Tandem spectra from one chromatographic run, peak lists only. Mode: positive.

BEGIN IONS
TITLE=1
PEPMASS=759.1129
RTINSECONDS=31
739.9724 9
713.8944 5
675.9508 5
624.0346 5
623.0297 18
622.0303 100
616.5748 5
540.0067 15
477.9915 12
475.9895 5
452.5215 5
426.9516 5
352.9419 5
291.9420 6
210.9182 6
138.0922 58
122.0656 10
121.0645 36
END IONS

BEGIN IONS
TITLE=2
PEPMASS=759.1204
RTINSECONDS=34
624.0330 8
623.0305 17
622.0271 100
558.0074 5
540.0067 12
475.9890 5
270.9281 5
139.0930 11
138.0922 54
122.0718 6
121.0650 21
END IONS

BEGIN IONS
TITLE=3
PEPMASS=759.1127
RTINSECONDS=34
624.0161 6
623.0275 17
622.0303 100
475.9909 6
138.0905 39
122.0678 4
121.0671 29
END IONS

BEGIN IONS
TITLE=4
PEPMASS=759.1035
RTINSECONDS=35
623.0338 11
622.0280 100
621.9604 7
540.0124 8
212.9117 5
139.0909 5
138.0905 40
121.0668 29
END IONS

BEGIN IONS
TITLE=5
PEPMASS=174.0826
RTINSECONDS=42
174.0822 100
152.9342 11
148.9767 8
128.0697 7
117.9329 9
115.0856 8
107.0176 7
84.9598 10
END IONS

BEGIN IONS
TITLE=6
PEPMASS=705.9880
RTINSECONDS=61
698.7542 6
685.9629 6
645.0137 9
644.0115 100
643.8671 6
614.0498 6
603.0195 9
602.0281 12
574.4337 7
573.8651 5
539.9981 7
538.0016 6
493.1426 5
352.9543 6
348.9248 6
325.8829 8
288.9624 9
170.9732 8
END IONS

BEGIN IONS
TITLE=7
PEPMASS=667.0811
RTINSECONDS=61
623.0387 34
622.0374 100
621.9373 12
621.8135 8
595.8416 8
558.0103 6
540.4800 7
500.9503 10
477.9863 8
434.1820 6
384.8608 7
354.1273 8
331.9462 8
327.9312 7
289.9424 8
249.9005 7
248.9233 7
184.9906 7
END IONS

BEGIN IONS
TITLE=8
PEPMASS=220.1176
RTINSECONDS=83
220.1165 100
203.1091 15
202.1095 34
201.9432 6
197.0895 8
195.9381 8
187.1090 7
184.0933 34
174.1109 6
132.9557 8
119.9496 11
118.0422 16
98.0248 16
90.0558 7
83.0484 11
END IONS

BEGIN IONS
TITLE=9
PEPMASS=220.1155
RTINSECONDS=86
220.1150 100
209.0693 5
202.1045 23
196.9202 5
195.9411 5
191.0247 7
184.1015 8
146.0789 5
124.0726 7
116.9845 7
103.0730 8
90.0564 23
81.0716 6
END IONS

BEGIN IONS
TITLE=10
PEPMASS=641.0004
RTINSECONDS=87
640.9968 100
619.9625 24
610.9461 39
603.0309 35
602.0272 56
450.9698 39
450.5203 52
422.0383 33
415.9771 20
412.4999 27
381.8820 22
363.1367 33
360.0105 29
323.0350 25
319.2070 44
315.9333 24
245.9279 33
END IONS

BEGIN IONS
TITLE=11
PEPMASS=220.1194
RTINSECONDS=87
220.1161 100
209.0901 6
202.1036 13
201.1177 4
184.1004 8
176.1076 5
170.9352 4
166.0897 6
149.0600 5
139.0929 7
119.0836 5
116.0311 11
90.0548 30
87.0465 4
END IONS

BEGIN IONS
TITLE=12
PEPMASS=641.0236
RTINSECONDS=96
622.0023 69
602.0201 71
592.8421 100
562.8333 60
543.9193 69
539.9979 74
498.8573 86
459.9756 60
432.7791 89
398.9607 60
393.9767 71
373.0096 91
337.7317 94
311.9430 60
306.0294 74
243.0531 91
226.9776 60
187.1341 66
END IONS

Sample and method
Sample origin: Homo sapiens
Mass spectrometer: maXis impact HD
Preparation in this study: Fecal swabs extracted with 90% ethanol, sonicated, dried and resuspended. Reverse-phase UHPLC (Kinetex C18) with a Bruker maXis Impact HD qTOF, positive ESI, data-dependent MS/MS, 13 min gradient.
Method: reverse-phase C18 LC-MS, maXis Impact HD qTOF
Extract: 90% ethanol-water
Material: stool (fecal swab)
Project: American Gut Phase 1 - Metabolomics
